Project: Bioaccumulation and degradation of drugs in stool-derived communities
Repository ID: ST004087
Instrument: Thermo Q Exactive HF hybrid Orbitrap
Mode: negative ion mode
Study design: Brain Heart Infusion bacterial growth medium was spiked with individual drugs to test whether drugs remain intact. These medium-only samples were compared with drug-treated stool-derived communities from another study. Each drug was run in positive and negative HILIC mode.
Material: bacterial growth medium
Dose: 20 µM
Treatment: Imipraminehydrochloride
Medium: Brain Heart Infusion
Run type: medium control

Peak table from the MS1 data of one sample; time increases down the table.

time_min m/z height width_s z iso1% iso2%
1.24 356.044 2.1e5 5 - - -
1.24 354.046 2.0e5 6 - - -
1.24 367.004 1.4e5 7 - - -
1.24 389.147 1.3e5 7 - - -
1.24 319.945 1.3e5 4 - - -
1.25 299.115 1.2e6 9 1 16 -
1.25 131.034 2.5e5 6 - - -
1.25 230.970 1.5e5 9 - - -
1.25 309.046 2.4e5 7 - - -
1.25 321.071 1.8e5 7 - - -
1.26 257.114 5.4e5 18 1 15 -
1.26 435.189 3.9e5 5 1 23 -
1.26 307.030 2.7e5 9 - - -
1.26 259.055 2.0e5 4 - - -
1.26 333.083 1.5e5 8 - - -
1.26 157.991 1.3e5 4 - - -
1.27 229.119 6.3e5 11 - - -
1.27 177.040 5.5e5 16 - - -
1.27 130.079 3.3e5 5 - - -
1.27 373.173 3.2e5 4 - - -
1.27 311.044 2.5e5 5 - - -
1.27 527.227 1.9e5 11 - - -
1.27 163.006 1.5e5 5 - - -
1.27 405.178 1.5e5 4 - - -
1.27 200.056 1.4e5 5 - - -
1.27 130.024 4.9e5 7 - - -
1.27 226.986 3.5e5 4 - - -
1.27 224.988 3.1e5 4 - - -
1.27 132.054 1.5e5 5 - - -
1.27 270.073 1.4e5 6 - - -
1.27 239.140 1.4e5 7 - - -
1.28 289.002 6.6e5 7 1 16 -
1.28 183.113 5.1e5 13 - - -
1.28 276.120 2.4e5 4 - - -
1.28 338.136 1.9e5 5 - - -
1.29 287.004 7.2e5 6 - - -
1.29 314.172 5.9e5 18 - - -
1.29 379.041 5.0e5 7 1 18 95
1.29 140.985 2.3e5 13 - - -
1.29 227.038 2.2e5 7 - - -
